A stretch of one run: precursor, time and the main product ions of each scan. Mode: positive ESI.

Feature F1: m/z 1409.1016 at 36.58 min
- 703.591	69
- 704.572	6
- 705.572	7
- 706.562	88
- 720.534	11
- 888.975	9
- 889.646	100

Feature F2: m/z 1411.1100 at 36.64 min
- 703.616	35
- 704.636	67
- 705.626	38
- 706.602	40
- 707.585	84
- 708.590	48
- 720.656	5
- 721.556	8
- 722.608	5
- 889.609	36
- 890.656	100
- 891.646	84

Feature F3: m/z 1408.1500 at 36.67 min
- 686.596	5
- 703.539	53
- 704.601	100
- 705.669	55
- 706.707	5
- 758.773	4
- 886.689	28
- 887.725	66
- 888.714	57

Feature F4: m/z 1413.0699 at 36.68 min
- 706.579	98
- 707.570	100
- 708.520	7
- 720.552	14
- 721.591	14
- 889.607	5
- 890.644	8
- 1354.067	7

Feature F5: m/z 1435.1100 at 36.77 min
- 703.606	59
- 732.597	85
- 746.601	9
- 914.973	8
- 915.667	100

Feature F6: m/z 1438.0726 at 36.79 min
- 706.579	90
- 720.575	12
- 731.927	5
- 732.599	100
- 733.552	5
- 734.640	5
- 735.693	4
- 746.572	14
- 889.691	5
- 915.731	5
- 916.738	4
- 917.654	8
- 918.714	5
- 1379.111	5

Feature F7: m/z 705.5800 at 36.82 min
- 184.073	100
- 185.077	28
- 186.078	11

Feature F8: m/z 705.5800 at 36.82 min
- 184.028	100
- 185.040	32
- 186.062	14
- 687.621	18

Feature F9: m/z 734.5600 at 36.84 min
- 183.997	100
- 184.972	27
- 185.991	11
- 376.208	5

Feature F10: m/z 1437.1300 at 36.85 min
- 703.655	34
- 704.630	66
- 705.630	33
- 706.609	15
- 707.615	15
- 730.601	12
- 731.650	14
- 732.604	47
- 733.602	77
- 734.654	53
- 747.743	11
- 915.670	45
- 916.694	100
- 917.655	71

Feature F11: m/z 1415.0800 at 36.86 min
- 706.534	40
- 707.584	97
- 708.578	100
- 709.547	47
- 720.575	6
- 721.653	15
- 722.597	16
- 723.598	6
- 890.635	5
- 891.667	8
- 892.703	4
- 1356.061	7

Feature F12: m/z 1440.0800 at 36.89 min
- 706.578	62
- 707.601	94
- 708.575	47
- 720.648	7
- 721.690	13
- 722.690	9
- 732.627	63
- 733.641	100
- 734.648	62
- 746.672	7
- 747.673	12
- 748.696	7
- 891.725	6
- 1381.175	12

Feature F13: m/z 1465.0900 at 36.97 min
- 706.646	4
- 732.614	97
- 733.605	100
- 746.735	15
- 747.624	13
- 758.693	6
- 915.668	6
- 916.675	6
- 1406.232	7

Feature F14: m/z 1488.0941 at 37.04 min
- 706.602	87
- 707.672	11
- 720.695	11
- 732.657	47
- 746.665	8
- 756.590	43
- 770.618	6
- 781.707	5
- 782.625	100
- 783.520	10
- 796.684	17
- 965.753	5
- 967.807	7
- 1429.187	14

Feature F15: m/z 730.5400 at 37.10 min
- 184.026	100
- 547.477	9
- 670.496	17
- 671.500	72

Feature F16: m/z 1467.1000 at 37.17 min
- 703.660	10
- 732.638	37
- 733.610	93
- 734.634	100
- 735.627	46
- 746.715	4
- 747.725	10
- 748.710	12
- 749.774	5
- 764.707	24
- 916.786	4
- 917.652	5
- 947.692	21
- 1408.150	8

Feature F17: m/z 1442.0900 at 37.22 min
- 706.571	19
- 707.616	67
- 708.552	95
- 709.562	61
- 710.539	25
- 723.564	11
- 732.584	22
- 733.604	69
- 734.580	100
- 735.567	89
- 736.600	22
- 747.646	12
- 748.640	9
- 749.599	14

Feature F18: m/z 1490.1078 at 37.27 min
- 732.578	88
- 733.748	5
- 746.662	15
- 757.861	7
- 758.610	100
- 772.593	14
- 915.700	5
- 941.788	5
- 1431.101	7

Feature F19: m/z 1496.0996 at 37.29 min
- 732.548	77
- 746.545	11
- 764.568	100
- 778.650	13
- 790.691	6
- 915.625	7
- 947.696	4
- 1437.102	7

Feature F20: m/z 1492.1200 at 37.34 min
- 732.677	64
- 733.580	100
- 734.595	56
- 746.599	7
- 747.601	13
- 748.628	7
- 758.612	59
- 759.611	100
- 760.595	66
- 772.643	8
- 773.595	12
- 774.744	8
- 916.904	9
- 1433.211	13

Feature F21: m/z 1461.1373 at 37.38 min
- 703.622	58
- 728.574	5
- 729.705	7
- 758.627	80
- 772.659	9
- 941.704	100

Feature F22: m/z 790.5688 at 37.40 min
- 184.014	37
- 605.585	100
- 649.556	14

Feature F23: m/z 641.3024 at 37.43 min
- 249.283	4
- 267.235	67
- 339.995	21
- 584.352	15
- 585.368	10
- 624.211	100

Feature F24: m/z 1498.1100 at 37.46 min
- 732.551	66
- 733.600	81
- 734.561	40
- 746.692	13
- 747.621	11
- 748.729	6
- 764.596	59
- 765.610	100
- 766.618	95
- 779.765	12
- 780.651	12
- 792.731	6
- 917.681	7
- 1439.128	10

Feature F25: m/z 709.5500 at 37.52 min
- 184.073	100
- 185.077	40
- 186.078	32

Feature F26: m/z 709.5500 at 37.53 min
- 184.025	100
- 185.022	46
- 186.022	41
- 187.034	6

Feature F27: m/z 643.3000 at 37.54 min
- 267.222	41
- 268.276	15
- 269.271	13
- 339.993	6
- 341.100	5
- 341.971	14
- 626.193	100

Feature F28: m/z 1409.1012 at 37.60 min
- 678.653	50
- 692.724	5
- 703.599	66
- 704.636	54
- 706.570	74
- 707.546	76
- 718.792	7
- 720.547	7
- 721.546	9
- 732.605	47
- 746.605	5
- 889.627	84
- 890.659	100
- 1351.286	5

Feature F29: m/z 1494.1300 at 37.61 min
- 184.073	100
- 185.077	20
- 186.078	10

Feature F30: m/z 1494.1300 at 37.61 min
- 732.559	38
- 733.604	92
- 734.609	97
- 735.566	67
- 736.714	20
- 748.716	14
- 758.727	20
- 759.620	88
- 760.613	96
- 761.625	100
- 762.699	27
- 773.587	10
- 774.693	19
- 1435.145	15

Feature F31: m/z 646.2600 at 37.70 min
- 268.323	15
- 269.287	19
- 281.219	61
- 283.325	14
- 311.343	15
- 336.300	25
- 364.393	41
- 548.740	51
- 589.562	19
- 611.226	13
- 627.571	22
- 628.488	100
- 629.464	100
- 637.285	28

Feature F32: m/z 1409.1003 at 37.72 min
- 676.585	4
- 703.677	75
- 704.672	7
- 706.683	93
- 720.634	11
- 889.741	100

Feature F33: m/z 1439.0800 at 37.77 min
- 706.575	77
- 707.571	76
- 720.549	11
- 721.581	8
- 732.575	100
- 733.558	95
- 746.686	10
- 747.602	11
- 889.564	7
- 890.729	8
- 915.686	6
- 916.702	5
- 1380.109	11

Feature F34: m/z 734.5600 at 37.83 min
- 184.034	100
- 185.015	30
- 186.003	12

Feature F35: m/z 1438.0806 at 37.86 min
- 706.593	95
- 720.645	15
- 732.595	100
- 733.660	8
- 746.638	16
- 889.754	8
- 915.698	9
- 917.755	5
- 1379.101	8

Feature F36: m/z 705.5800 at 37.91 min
- 184.025	100
- 185.024	30
- 186.027	9
- 687.621	17

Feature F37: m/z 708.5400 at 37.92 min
- 184.073	100
- 185.077	27
- 186.078	12

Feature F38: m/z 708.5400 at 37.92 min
- 184.033	100
- 185.019	36
- 186.036	15

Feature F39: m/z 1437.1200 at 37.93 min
- 678.588	18
- 679.641	17
- 703.588	16
- 704.707	69
- 705.593	45
- 732.624	60
- 733.698	88
- 734.582	35
- 746.577	10
- 748.658	11
- 759.681	13
- 915.688	43
- 916.673	100
- 917.705	63

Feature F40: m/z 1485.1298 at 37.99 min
- 703.609	45
- 752.705	5
- 753.679	6
- 782.633	74
- 796.743	11
- 965.751	100

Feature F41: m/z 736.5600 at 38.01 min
- 184.073	100
- 185.077	26
- 186.077	29
- 187.081	7

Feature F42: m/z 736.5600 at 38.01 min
- 184.025	100
- 185.028	34
- 186.028	40
- 187.079	10
- 595.610	10

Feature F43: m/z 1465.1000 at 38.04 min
- 707.642	4
- 732.573	100
- 733.573	89
- 746.669	8
- 747.687	12
- 758.717	5
- 915.727	6
- 916.726	8
- 1406.171	6

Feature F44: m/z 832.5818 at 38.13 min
- 184.001	100
- 648.628	5
- 772.535	31
- 773.543	15

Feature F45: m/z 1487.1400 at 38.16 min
- 703.582	30
- 704.639	71
- 705.607	67
- 729.614	29
- 754.520	44
- 755.584	53
- 758.667	31
- 782.599	74
- 783.617	100
- 784.600	45
- 941.748	30
- 965.668	46
- 966.696	82
- 967.673	64

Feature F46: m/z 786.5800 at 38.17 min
- 164.008	5
- 184.073	100
- 185.077	32
- 186.078	30
- 187.081	7
- 645.486	11

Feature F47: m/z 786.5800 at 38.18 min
- 184.032	100
- 185.035	40
- 186.042	35
- 187.034	8
- 645.543	65
- 663.601	5
- 727.532	26
- 743.511	66

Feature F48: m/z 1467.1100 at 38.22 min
- 707.648	6
- 708.642	6
- 709.633	5
- 732.634	44
- 733.605	96
- 734.595	100
- 735.565	38
- 746.651	7
- 747.663	9
- 748.650	16
- 749.725	9
- 759.644	6
- 917.802	7
- 1408.152	14

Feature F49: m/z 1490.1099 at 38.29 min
- 732.577	88
- 746.602	13
- 758.615	100
- 772.701	11
- 915.688	5
- 941.724	4
- 1431.156	5

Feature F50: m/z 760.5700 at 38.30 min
- 184.033	100
- 185.014	27
- 186.023	11

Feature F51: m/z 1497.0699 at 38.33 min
- 714.717	8
- 715.662	9
- 732.600	78
- 733.677	97
- 737.711	11
- 764.572	87
- 765.605	100
- 779.647	19
- 783.779	11
- 790.554	9
- 792.624	19
- 794.680	8
- 915.703	10
- 1438.110	19

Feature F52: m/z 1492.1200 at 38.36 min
- 732.589	52
- 733.603	87
- 734.584	50
- 746.593	9
- 747.736	12
- 748.662	10
- 758.593	49
- 759.602	100
- 760.605	64
- 773.635	18
- 774.651	9
- 942.684	7
- 943.682	6
- 1433.246	7

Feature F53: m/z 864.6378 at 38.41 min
- 184.073	40
- 256.261	7
- 261.739	4
- 266.283	10
- 284.295	25
- 302.306	5
- 504.517	5
- 522.523	100
- 575.709	4
- 681.411	4

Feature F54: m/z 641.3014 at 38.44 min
- 267.202	86
- 339.977	23
- 624.241	100

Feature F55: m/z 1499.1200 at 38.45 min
- 717.696	4
- 732.592	49
- 733.586	49
- 746.663	7
- 747.716	13
- 766.613	95
- 767.630	100
- 780.655	6
- 781.682	14
- 915.848	4
- 916.746	7
- 1440.114	10

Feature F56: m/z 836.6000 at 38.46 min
- 184.023	100
- 185.004	20
- 651.592	24

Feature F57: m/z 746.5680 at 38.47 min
- 184.004	100
- 198.023	10
- 364.244	4
- 622.508	17

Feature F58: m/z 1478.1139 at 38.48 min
- 720.595	76
- 732.677	17
- 734.686	10
- 746.583	20
- 758.604	100
- 772.690	11
- 903.732	4
- 941.725	5
- 1419.182	11

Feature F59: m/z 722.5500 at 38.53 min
- 119.085	4
- 125.000	4
- 184.073	100
- 185.077	27
- 186.078	9
- 266.285	4
- 722.553	61

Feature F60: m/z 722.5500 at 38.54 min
- 184.026	31
- 185.019	11
- 359.256	31
- 361.277	15
- 362.238	50
- 364.272	100
- 598.529	20
- 704.557	22

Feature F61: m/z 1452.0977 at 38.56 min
- 720.578	76
- 732.582	100
- 734.690	12
- 746.575	22
- 903.668	6
- 915.690	6

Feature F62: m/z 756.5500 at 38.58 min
- 184.027	76
- 572.548	5
- 573.515	15
- 615.570	10
- 632.566	6
- 696.527	18
- 697.510	100
- 713.490	6

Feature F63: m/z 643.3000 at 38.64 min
- 267.257	46
- 268.338	11
- 269.319	17
- 340.069	8
- 341.130	4
- 342.067	15
- 626.245	100

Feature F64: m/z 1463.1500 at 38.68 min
- 704.807	5
- 705.625	58
- 719.621	6
- 758.593	100
- 759.558	10
- 772.623	7
- 941.672	94
- 942.730	6

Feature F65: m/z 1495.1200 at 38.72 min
- 733.602	28
- 734.636	25
- 735.663	31
- 736.639	95
- 737.614	100
- 758.683	72
- 759.595	100
- 760.667	27
- 761.719	33
- 762.710	31
- 763.771	22
- 792.680	16
- 942.808	14
- 1436.280	18

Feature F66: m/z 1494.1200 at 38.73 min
- 732.641	25
- 733.605	42
- 734.667	59
- 735.647	43
- 736.631	100
- 758.609	80
- 759.583	51
- 760.686	70
- 761.601	44
- 762.616	35
- 772.645	13
- 774.673	9
- 941.729	8
- 1435.092	18

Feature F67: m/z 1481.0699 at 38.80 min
- 720.744	21
- 721.648	66
- 722.674	56
- 723.558	14
- 732.700	14
- 737.631	21
- 747.767	24
- 748.649	26
- 749.612	18
- 758.699	25
- 759.701	83
- 760.606	100
- 761.718	54
- 774.801	34

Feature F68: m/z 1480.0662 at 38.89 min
- 720.655	66
- 721.616	91
- 722.676	37
- 733.581	8
- 734.687	8
- 735.655	9
- 747.723	17
- 758.614	64
- 759.687	100
- 760.677	72
- 773.655	10
- 774.568	10
- 904.746	7
- 1421.400	11

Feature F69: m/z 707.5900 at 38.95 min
- 184.025	100
- 185.017	32
- 186.028	11
- 689.639	7

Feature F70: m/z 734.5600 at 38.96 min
- 184.023	100
- 185.016	30
- 186.031	13
- 350.251	7

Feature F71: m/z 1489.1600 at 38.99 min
- 705.582	57
- 706.621	5
- 783.785	8
- 784.612	100
- 798.736	7
- 966.923	9
- 967.702	97

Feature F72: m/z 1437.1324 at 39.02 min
- 705.646	67
- 719.728	5
- 732.594	100
- 746.602	10
- 915.667	91

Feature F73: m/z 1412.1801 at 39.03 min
- 705.615	52
- 706.622	100
- 707.623	57
- 720.739	4
- 888.681	14
- 889.684	48
- 890.703	37

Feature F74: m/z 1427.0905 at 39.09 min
- 688.744	8
- 706.017	61
- 706.679	66
- 707.536	56
- 709.641	5
- 720.489	48
- 721.679	100
- 722.487	72
- 735.829	9
- 808.938	5
- 903.739	19
- 904.619	63
- 905.592	33
- 906.985	12

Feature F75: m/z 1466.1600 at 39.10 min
- 705.621	19
- 706.625	55
- 707.612	64
- 708.659	27
- 732.588	12
- 733.574	21
- 758.605	32
- 759.599	88
- 760.613	100
- 761.603	39
- 941.643	14
- 942.653	56
- 943.649	88
- 944.648	51

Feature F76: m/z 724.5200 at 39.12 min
- 359.251	18
- 360.261	33
- 361.262	26
- 364.266	73
- 365.254	100
- 366.250	54
- 668.382	4
- 706.550	36

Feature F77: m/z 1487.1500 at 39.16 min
- 703.707	4
- 705.631	50
- 781.848	6
- 782.623	100
- 784.703	10
- 796.646	8
- 965.689	74
- 967.726	9

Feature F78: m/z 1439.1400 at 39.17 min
- 705.620	30
- 706.638	63
- 707.622	38
- 720.647	4
- 732.591	60
- 733.611	100
- 734.656	48
- 746.624	6
- 747.639	8
- 915.651	30
- 916.683	72
- 917.729	63

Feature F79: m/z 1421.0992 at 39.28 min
- 690.594	5
- 705.708	44
- 706.781	14
- 714.817	4
- 715.704	11
- 716.588	100
- 730.827	9
- 897.655	8
- 898.677	18
- 899.664	68
- 1362.197	4

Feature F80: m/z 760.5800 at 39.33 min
- 184.054	100
- 185.034	28
- 186.029	10

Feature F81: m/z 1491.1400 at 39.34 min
- 705.692	27
- 706.633	65
- 707.696	32
- 732.669	87
- 733.658	93
- 758.631	90
- 759.595	75
- 784.687	54
- 785.708	100
- 786.703	53
- 799.619	17
- 967.776	19
- 968.742	60
- 969.801	52

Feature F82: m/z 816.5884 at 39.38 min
- 184.063	100
- 550.357	17
- 631.626	10
- 675.595	12

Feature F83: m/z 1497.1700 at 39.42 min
- 705.674	32
- 706.643	37
- 707.721	26
- 720.848	5
- 790.680	50
- 791.681	100
- 792.686	91
- 805.705	5
- 806.690	7
- 889.623	4
- 973.773	19
- 974.736	44
- 975.727	57

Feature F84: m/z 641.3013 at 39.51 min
- 267.243	75
- 339.997	25
- 624.219	100

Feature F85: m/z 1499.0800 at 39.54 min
- 706.719	53
- 707.681	51
- 732.633	61
- 733.696	58
- 758.696	42
- 759.730	51
- 766.732	74
- 767.669	95
- 791.732	47
- 792.738	100
- 793.779	89
- 794.646	54
- 808.686	75
- 809.743	43

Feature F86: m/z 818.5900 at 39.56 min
- 184.013	100
- 184.986	16
- 550.349	5
- 551.345	10
- 633.630	23
- 759.551	5

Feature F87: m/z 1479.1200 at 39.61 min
- 720.601	100
- 721.576	51
- 732.603	28
- 733.690	31
- 734.700	11
- 735.640	8
- 746.584	31
- 747.638	41
- 758.615	67
- 759.606	77
- 760.781	8
- 772.707	11
- 773.661	11
- 1420.184	11

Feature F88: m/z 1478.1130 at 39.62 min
- 720.612	87
- 732.688	32
- 734.642	15
- 746.643	35
- 758.630	100
- 760.734	6
- 772.625	19
- 903.729	6
- 941.700	5
- 1419.189	8

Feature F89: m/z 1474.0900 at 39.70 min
- 690.665	58
- 691.657	7
- 704.713	6
- 716.682	34
- 732.700	7
- 742.641	8
- 758.622	40
- 772.710	6
- 783.630	7
- 784.615	100
- 798.666	19
- 873.687	5
- 941.755	5
- 967.706	7

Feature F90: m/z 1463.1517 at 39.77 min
- 705.652	49
- 716.679	5
- 717.643	5
- 746.672	5
- 758.599	100
- 759.554	8
- 772.715	8
- 941.676	73
- 1404.191	6

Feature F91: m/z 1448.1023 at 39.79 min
- 690.590	84
- 704.576	10
- 716.600	9
- 732.680	6
- 758.626	100
- 772.625	15
- 941.752	6
- 1389.144	5

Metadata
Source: Homo sapiens
Instrument: LTQ Orbitrap Velos
Preparation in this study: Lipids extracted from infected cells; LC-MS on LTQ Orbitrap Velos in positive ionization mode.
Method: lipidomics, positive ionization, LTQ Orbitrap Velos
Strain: 2B4
Treatment: icSARS-CoV delta ORF6 mutant infection
Material: cells
Dose: MOI 5
Time: 48 h post-infection
Dataset: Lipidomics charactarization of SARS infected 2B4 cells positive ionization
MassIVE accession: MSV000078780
